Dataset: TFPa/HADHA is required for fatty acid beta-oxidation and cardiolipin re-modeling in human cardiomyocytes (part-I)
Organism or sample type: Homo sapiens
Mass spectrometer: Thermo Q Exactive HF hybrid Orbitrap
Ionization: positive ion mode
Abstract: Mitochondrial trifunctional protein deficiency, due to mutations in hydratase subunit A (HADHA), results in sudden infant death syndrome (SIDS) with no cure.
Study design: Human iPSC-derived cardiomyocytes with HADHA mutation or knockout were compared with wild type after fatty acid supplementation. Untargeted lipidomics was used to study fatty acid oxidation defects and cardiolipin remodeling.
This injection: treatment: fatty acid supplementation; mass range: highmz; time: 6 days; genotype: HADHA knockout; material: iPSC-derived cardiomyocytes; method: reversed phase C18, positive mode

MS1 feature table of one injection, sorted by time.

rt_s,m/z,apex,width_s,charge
556,1550.424,6.0e4,2,-
556,1684.337,5.4e4,3,-
556,1628.845,5.0e4,6,-
556,1496.199,4.9e4,4,-
556,1507.045,4.2e4,5,-
556,1676.846,5.9e4,3,-
556,1568.909,4.4e4,2,-
557,1525.912,3.8e4,4,-
557,1591.886,8.5e4,11,-
557,1525.429,5.2e4,4,-
557,1580.415,4.4e4,5,-
557,1703.835,3.8e4,3,-
557,1602.414,6.0e4,6,-
557,1647.365,4.0e4,4,-
557,1706.827,3.9e4,5,-
557,1540.944,3.7e4,5,-
557,1583.390,4.3e4,3,1
557,1599.403,3.8e4,3,-
558,1654.845,4.0e4,5,-
558,1523.985,4.1e5,7,-
558,1509.971,3.2e5,5,-
558,1521.465,2.2e5,6,-
558,1530.949,1.9e5,7,2
558,1532.961,1.5e5,7,-
558,1749.362,1.4e5,4,-
558,1693.813,9.6e4,8,-
558,1619.389,8.4e4,7,2
558,1645.887,6.1e4,5,-
558,1567.908,5.7e4,3,-
558,1778.790,5.3e4,7,-
558,1721.832,5.0e4,7,-
558,1661.375,4.9e4,3,1
558,1582.914,4.5e4,2,-
558,1636.362,4.4e4,10,1
558,1751.766,4.3e4,7,1
558,1413.978,4.3e4,3,-
558,1640.876,4.2e4,3,1
558,1559.420,4.1e4,4,2
558,1751.365,4.0e4,3,-
558,1649.880,4.0e4,2,-
558,1674.842,3.9e4,2,1
558,1499.470,3.8e4,3,-
558,1637.871,1.1e5,12,-
558,1589.409,1.1e5,8,2
558,1617.891,9.5e4,8,1
558,1528.940,9.5e4,3,1
558,1719.836,8.8e4,8,-
558,1538.945,7.9e4,5,-
558,1557.420,7.0e4,2,2
558,1664.455,7.0e4,3,1
558,1593.881,6.2e4,6,-
558,1542.948,5.8e4,1,-
558,1581.410,5.8e4,2,-
558,1677.841,4.9e4,5,2
558,1570.424,4.7e4,2,1
558,1649.369,4.5e4,10,-
558,1713.807,4.2e4,3,-
558,1744.839,3.9e4,2,-
558,1627.862,3.8e4,2,-
558,1609.897,3.8e4,3,-
559,1728.848,4.1e4,4,-
559,1603.419,7.1e4,5,1
559,1696.826,4.4e4,6,-
559,1664.889,4.1e4,6,-
559,1601.916,2.0e5,6,1
559,1522.477,1.5e5,6,1
559,1533.467,1.5e5,5,1
559,1659.873,1.3e5,8,1
559,1533.960,1.2e5,3,-
559,1588.904,9.3e4,5,-
559,1537.940,8.6e4,5,-
559,1574.437,8.0e4,4,-
559,1720.836,7.8e4,5,-
559,1631.896,7.8e4,1,-
559,1586.929,7.4e4,3,-
559,1717.825,6.8e4,3,1
559,1574.912,6.8e4,4,-
559,1647.873,5.8e4,1,-
559,1701.836,5.5e4,6,1
559,1678.848,5.2e4,4,1
559,1655.847,4.4e4,5,-
559,1622.898,4.0e4,3,-
559,1575.420,4.0e4,3,-
559,1690.353,3.9e4,3,1
559,1624.877,3.7e4,8,1
559,1583.911,3.7e4,2,-
559,1749.775,3.6e4,6,-
559,1544.463,9.4e4,5,1
559,1574.932,5.3e4,3,-
559,1629.929,4.9e4,4,-
559,1779.791,4.4e4,6,-
559,1753.770,3.7e4,6,-
559,1615.386,3.6e4,2,-
560,1511.474,4.7e4,6,-
561,1585.941,3.7e4,4,-
561,1745.854,4.1e4,2,-
561,1546.976,8.4e4,4,-
562,1439.996,8.0e4,7,-
562,1461.980,7.7e4,6,1
562,1628.927,5.6e4,5,-
